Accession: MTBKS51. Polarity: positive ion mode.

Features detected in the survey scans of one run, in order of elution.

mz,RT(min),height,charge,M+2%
684.605,16.79,2.0e2,-,-
555.451,16.79,1.1e2,-,-
724.632,16.79,9.3e1,-,-
703.694,16.79,6.4e1,-,-
577.400,16.79,5.2e1,-,-
384.356,16.79,4.9e1,-,-
396.341,16.79,1.8e2,-,-
542.452,16.79,1.7e2,-,-
671.581,16.79,1.4e2,-,-
637.641,16.79,1.3e2,-,-
645.611,16.79,1.3e2,-,-
669.570,16.79,1.2e2,-,-
850.245,16.79,1.1e2,1,75
772.593,16.79,1.0e2,-,-
746.575,16.79,9.3e1,-,-
553.444,16.79,8.9e1,-,-
672.530,16.79,8.4e1,-,-
554.445,16.79,7.9e1,-,-
463.401,16.80,1.8e2,-,-
617.568,16.80,1.6e2,-,-
489.414,16.80,1.6e2,-,-
678.682,16.80,1.5e2,-,-
439.394,16.80,1.5e2,-,-
499.408,16.80,1.4e2,-,-
423.365,16.80,1.4e2,-,-
666.681,16.80,1.1e2,-,-
727.621,16.80,1.0e2,-,-
471.372,16.80,9.7e1,-,-
527.541,16.80,9.4e1,-,-
663.463,16.80,7.1e1,-,-
489.337,16.80,6.1e1,-,-
432.357,16.80,6.0e1,-,-
686.652,16.81,1.3e2,-,-
661.505,16.81,8.6e1,-,-
412.388,16.81,8.0e1,-,-
619.591,16.82,2.0e2,-,-
491.430,16.82,1.9e2,-,-
498.502,16.82,1.8e2,1,-
654.587,16.82,1.8e2,-,-
726.636,16.82,1.3e2,-,-
611.519,16.82,1.2e2,-,-
415.305,16.82,1.2e2,-,-
699.606,16.82,1.2e2,-,-
667.541,16.82,9.0e1,-,-
725.616,16.82,8.3e1,-,-
790.600,16.82,7.4e1,-,-
738.650,16.82,7.2e1,-,-
389.293,16.82,6.8e1,-,-
217.111,16.82,5.3e1,-,-
503.429,16.83,1.9e2,-,-
649.642,16.83,1.6e2,-,-
668.599,16.83,1.5e2,-,-
685.586,16.83,1.4e2,-,-
470.463,16.83,1.3e2,-,-
446.360,16.83,9.8e1,-,-
420.361,16.83,9.1e1,-,-
495.355,16.83,8.4e1,-,-
616.456,16.83,7.5e1,-,-
442.437,16.83,6.6e1,-,-
455.405,16.84,1.6e2,-,-
527.427,16.84,1.6e2,-,-
585.497,16.84,1.5e2,-,-
568.473,16.84,1.4e2,-,-
425.380,16.84,1.3e2,-,-
419.336,16.84,1.1e2,-,-
421.357,16.84,9.9e1,-,-
665.673,16.84,9.8e1,-,-
709.594,16.84,8.7e1,-,-
788.605,16.84,7.2e1,-,-
217.108,16.84,4.9e1,-,-
486.405,16.85,1.1e2,-,-
653.543,16.85,9.2e1,-,-
679.679,16.85,8.8e1,-,-
409.358,16.85,8.1e1,-,-
742.602,16.85,8.1e1,-,-
789.607,16.85,7.3e1,-,-
444.353,16.85,7.1e1,-,-
641.551,16.85,1.4e2,-,-
596.510,16.85,1.4e2,-,-
610.515,16.85,1.3e2,-,-
367.310,16.85,1.0e2,-,-
664.531,16.85,6.9e1,-,-
427.306,16.85,5.1e1,-,-
651.652,16.86,1.3e2,-,-
689.678,16.86,8.7e1,-,-
404.321,16.86,5.3e1,-,-
430.334,16.86,4.5e1,-,-
557.463,16.87,1.8e2,-,-
559.496,16.87,1.6e2,-,-
513.415,16.87,1.4e2,-,-
703.549,16.87,1.1e2,-,-
692.697,16.87,1.1e2,-,-
429.320,16.87,9.2e1,-,-
706.706,16.87,7.7e1,-,-
444.351,16.87,6.2e1,-,-
693.691,16.87,6.2e1,-,-
486.505,16.87,5.6e1,-,-
626.556,16.88,2.0e2,-,-
499.400,16.88,1.2e2,-,-
617.481,16.88,9.4e1,-,-
541.561,16.88,9.0e1,-,-
354.299,16.88,8.8e1,-,-
718.723,16.88,7.9e1,-,-
499.513,16.88,7.6e1,-,-
689.535,16.88,7.0e1,-,-
755.619,16.88,6.9e1,-,-
694.711,16.88,6.8e1,-,-
653.678,16.88,6.6e1,-,-
445.332,16.89,1.7e2,-,-
527.541,16.89,9.6e1,-,-
744.575,16.89,7.9e1,-,-
615.526,16.90,2.0e2,-,-
657.567,16.90,1.8e2,-,-
582.483,16.90,1.1e2,-,-
417.320,16.90,9.6e1,-,-
553.440,16.90,8.7e1,-,-
717.567,16.90,7.9e1,-,-
730.715,16.90,6.5e1,-,-
667.688,16.90,6.4e1,-,-
413.390,16.90,6.2e1,-,-
485.497,16.90,5.0e1,-,-
531.450,16.90,1.9e2,-,-
515.433,16.90,1.5e2,-,-
569.473,16.90,1.5e2,-,-
595.503,16.90,1.2e2,-,-
486.400,16.90,1.1e2,-,-
716.698,16.90,8.8e1,-,-
384.349,16.90,5.5e1,-,-
352.307,16.90,5.3e1,-,-
712.627,16.91,1.7e2,-,-
484.486,16.91,1.3e2,-,-
556.589,16.91,8.9e1,-,-
718.716,16.91,6.9e1,-,-
398.373,16.91,6.7e1,-,-
368.322,16.91,6.7e1,-,-
273.174,16.91,6.6e1,-,-
418.347,16.91,5.4e1,-,-
533.477,16.92,1.9e2,-,-
575.526,16.92,1.9e2,-,-
637.642,16.92,1.4e2,-,-
625.524,16.92,8.9e1,-,-
369.326,16.92,7.4e1,-,-
383.337,16.92,7.2e1,-,-
681.559,16.92,6.0e1,-,-
664.674,16.93,1.7e2,-,-
654.601,16.93,1.7e2,-,-
511.498,16.93,1.7e2,-,-
647.625,16.93,1.6e2,-,-
454.439,16.93,1.3e2,-,-
514.439,16.93,1.1e2,-,-
650.541,16.94,2.0e2,-,-
772.485,16.94,1.8e2,1,-
684.615,16.94,1.7e2,-,-
335.279,16.94,1.5e2,-,-
702.684,16.94,1.4e2,-,-
821.514,16.94,1.0e2,1,-
752.503,16.95,1.9e2,-,-
732.458,16.95,1.7e2,-,-
789.472,16.95,1.3e2,-,-
712.461,16.95,1.3e2,-,-
609.525,16.95,1.1e2,-,-
782.497,16.95,1.1e2,-,-
724.641,16.95,1.0e2,-,-
734.433,16.95,8.1e1,-,-
759.415,16.95,7.0e1,-,-
714.450,16.95,6.1e1,-,-
732.724,16.95,5.7e1,-,-
1531.956,16.95,5.7e1,-,-
826.546,16.96,1.6e2,-,-
692.424,16.96,1.5e2,-,-
729.496,16.96,1.4e2,-,-
744.443,16.96,1.4e2,-,-
811.536,16.96,1.3e2,-,-
539.437,16.96,7.1e1,-,-
307.233,16.96,6.7e1,-,-
705.708,16.96,6.4e1,-,-
726.395,16.96,5.7e1,-,-
805.457,16.96,1.0e2,-,-
619.596,16.97,1.9e2,-,-
603.552,16.97,1.8e2,-,-
663.396,16.97,1.3e2,-,-
725.377,16.97,1.0e2,-,-
665.680,16.97,8.9e1,-,-
674.418,16.97,8.0e1,-,-
741.660,16.98,5.9e1,-,-
1084.837,16.99,1.9e2,1,-
569.580,16.99,1.6e2,-,-
952.587,16.99,1.1e2,-,-
629.547,17.00,1.7e2,-,-
685.606,17.00,1.6e2,-,-
501.405,17.00,1.5e2,-,-
425.377,17.00,1.1e2,-,-
352.313,17.00,5.8e1,-,-
677.668,17.01,1.8e2,-,-
655.570,17.01,1.3e2,-,-
651.661,17.01,1.2e2,-,-
321.320,17.01,1.4e2,-,-
643.584,17.01,1.3e2,-,-
525.411,17.01,8.3e1,-,-
709.584,17.01,7.3e1,-,-
705.696,17.01,6.9e1,-,-
732.733,17.01,6.5e1,-,-
389.292,17.01,4.9e1,-,-
678.682,17.02,1.9e2,-,-
688.666,17.02,1.8e2,1,-
685.593,17.02,1.6e2,-,-
645.600,17.02,1.6e2,-,-
423.363,17.02,1.5e2,-,-
460.388,17.02,1.4e2,-,-
625.539,17.02,1.3e2,-,-
513.522,17.02,1.3e2,-,-
541.551,17.02,1.3e2,-,-
406.338,17.02,1.1e2,-,-
665.561,17.02,9.7e1,-,-
730.703,17.02,9.3e1,-,-
384.355,17.02,9.1e1,-,-
788.619,17.02,8.4e1,-,-
533.368,17.02,6.7e1,-,-
980.636,17.02,6.5e1,-,-
543.456,17.03,1.9e2,-,-
690.678,17.03,1.9e2,-,-
968.623,17.03,1.8e2,1,-
515.432,17.03,1.6e2,-,-
595.487,17.03,1.5e2,-,-
513.417,17.03,1.4e2,-,-
740.657,17.03,1.3e2,-,-
426.403,17.03,1.2e2,-,-
893.496,17.03,1.1e2,-,-
975.534,17.03,1.0e2,1,-
312.332,17.03,9.3e1,-,-
652.665,17.04,1.9e2,-,-
712.626,17.04,1.8e2,-,-
658.518,17.04,1.8e2,-,-
933.519,17.04,1.6e2,-,-
758.223,17.04,1.5e2,-,-
405.321,17.04,1.4e2,-,-
483.469,17.04,1.4e2,-,-
395.343,17.04,1.3e2,-,-
661.645,17.04,1.3e2,-,-
624.534,17.04,1.3e2,-,-
540.438,17.04,1.2e2,-,-
975.549,17.04,1.0e2,1,-
998.637,17.04,8.8e1,-,-
442.439,17.04,8.1e1,-,-
889.518,17.04,7.7e1,-,-
477.414,17.05,1.9e2,-,-
407.338,17.05,1.4e2,-,-
704.699,17.05,1.3e2,1,-
411.364,17.05,1.2e2,-,-
392.310,17.05,1.2e2,-,-
509.372,17.05,1.2e2,-,-
639.534,17.05,1.1e2,-,-
695.585,17.05,1.0e2,-,-
429.316,17.05,9.5e1,-,-
679.682,17.05,9.4e1,-,-
369.325,17.05,8.7e1,-,-
1024.660,17.05,8.1e1,1,-
789.610,17.05,7.3e1,-,-
984.838,17.05,5.5e1,-,-
511.503,17.06,2.0e2,-,-
629.556,17.06,1.8e2,-,-
568.473,17.06,1.6e2,-,-
405.325,17.06,1.5e2,-,-
888.527,17.06,1.4e2,-,-
499.401,17.06,1.3e2,-,-
415.307,17.06,1.3e2,-,-
481.338,17.06,1.3e2,-,-
381.326,17.06,1.3e2,-,-
570.600,17.06,1.2e2,-,-
848.510,17.06,1.0e2,-,-
691.684,17.06,9.3e1,-,-
744.585,17.06,8.5e1,-,-
742.599,17.06,8.1e1,-,-
485.494,17.06,6.7e1,-,-
611.185,17.06,5.6e1,-,-
439.399,17.06,1.7e2,-,-
497.491,17.06,1.7e2,-,-
582.489,17.06,1.3e2,-,-
527.534,17.06,1.3e2,-,-
554.454,17.06,1.3e2,-,-
596.499,17.06,1.2e2,-,-
434.374,17.06,1.2e2,-,-
514.432,17.06,1.2e2,-,-
760.217,17.06,1.1e2,-,-
759.224,17.06,1.1e2,-,-
653.674,17.06,9.7e1,-,-
382.339,17.06,8.9e1,-,-
703.681,17.06,7.6e1,-,-
485.394,17.07,1.9e2,-,-
637.642,17.07,1.9e2,-,-
474.403,17.07,1.7e2,-,-
702.540,17.07,1.5e2,-,-
423.367,17.07,1.4e2,-,-
625.641,17.07,1.2e2,-,-
486.406,17.07,1.2e2,-,-
716.690,17.07,1.1e2,-,-
357.265,17.07,1.1e2,-,-
893.483,17.07,1.0e2,-,-
457.359,17.07,9.3e1,-,-
853.458,17.07,7.6e1,-,-
934.513,17.07,7.4e1,-,-
398.374,17.07,6.7e1,-,-
667.686,17.07,6.6e1,-,-
404.326,17.07,6.5e1,-,-
352.308,17.07,6.3e1,-,-
459.361,17.08,1.8e2,-,-
501.415,17.08,1.7e2,-,-
453.413,17.08,1.6e2,-,-
651.658,17.08,1.6e2,-,-
555.451,17.08,1.4e2,-,-
380.329,17.08,1.1e2,-,-
403.308,17.08,1.1e2,-,-
598.631,17.08,9.5e1,-,-
511.396,17.08,7.4e1,-,-
146.984,17.08,6.9e1,-,-
430.332,17.08,6.6e1,-,-
889.533,17.08,5.9e1,-,-
712.634,17.09,1.7e2,-,-
407.340,17.09,1.6e2,-,-
611.622,17.09,1.5e2,-,-
692.686,17.09,1.4e2,-,-
655.568,17.09,1.2e2,-,-
556.580,17.09,1.2e2,-,-
472.390,17.09,1.0e2,-,-
499.499,17.09,9.3e1,-,-
679.696,17.09,9.2e1,-,-
716.547,17.09,7.0e1,-,-
719.565,17.09,6.1e1,-,-
758.590,17.09,5.7e1,-,-
420.351,17.10,1.2e2,-,-
738.668,17.10,9.6e1,-,-
553.440,17.10,9.1e1,-,-
418.339,17.10,8.7e1,-,-
853.447,17.10,6.2e1,-,-
497.483,17.11,1.8e2,-,-
569.588,17.11,1.4e2,-,-
726.648,17.11,1.4e2,-,-
641.567,17.11,1.4e2,-,-
500.419,17.11,1.3e2,-,-
335.283,17.11,1.3e2,-,-
623.522,17.11,1.1e2,-,-
689.661,17.11,9.7e1,-,-
581.467,17.11,8.8e1,-,-
685.617,17.12,1.6e2,-,-
682.608,17.12,1.5e2,-,-
597.506,17.12,1.3e2,-,-
486.400,17.12,1.2e2,-,-
446.360,17.12,1.1e2,-,-
382.336,17.12,1.1e2,-,-
703.546,17.12,1.1e2,-,-
497.382,17.12,7.0e1,-,-
599.527,17.12,2.0e2,-,-
671.591,17.12,1.7e2,-,-
569.470,17.12,1.6e2,-,-
471.366,17.12,9.9e1,-,-
367.313,17.12,8.6e1,-,-
728.700,17.12,8.3e1,-,-
619.442,17.12,5.2e1,-,-
686.648,17.13,1.8e2,1,-
393.321,17.13,1.7e2,-,-
488.418,17.13,1.7e2,-,-
470.469,17.13,1.6e2,-,-
696.628,17.13,1.5e2,-,-
611.638,17.13,1.1e2,-,-
706.713,17.13,1.0e2,-,-
730.717,17.13,8.1e1,-,-
369.322,17.13,7.8e1,-,-
370.343,17.13,5.6e1,-,-
149.028,17.13,5.2e1,-,-
425.382,17.14,1.4e2,-,-
431.340,17.14,7.7e1,-,-
788.612,17.14,7.6e1,-,-
489.339,17.14,7.1e1,-,-
832.641,17.14,5.0e1,-,-
381.324,17.15,1.4e2,-,-
692.701,17.15,1.3e2,-,-
673.642,17.15,1.2e2,-,-
718.710,17.15,1.2e2,-,-
421.357,17.15,1.1e2,-,-
688.543,17.15,1.1e2,-,-
412.392,17.15,9.9e1,-,-
273.173,17.15,9.8e1,-,-
616.470,17.15,9.7e1,-,-
745.585,17.15,8.2e1,-,-
717.702,17.15,5.5e1,-,-
1040.911,17.15,5.2e1,-,-
363.295,17.15,4.9e1,-,-
437.385,17.16,1.8e2,-,-
654.587,17.16,1.8e2,-,-
515.428,17.16,1.6e2,-,-
484.486,17.16,1.6e2,-,-
701.566,17.16,9.9e1,-,-
500.517,17.16,8.4e1,-,-
687.664,17.16,8.3e1,-,-
430.339,17.16,8.1e1,-,-
488.422,17.17,1.8e2,-,-
617.580,17.17,1.8e2,-,-
398.375,17.17,9.4e1,-,-
382.343,17.17,8.0e1,-,-
661.503,17.17,7.9e1,-,-
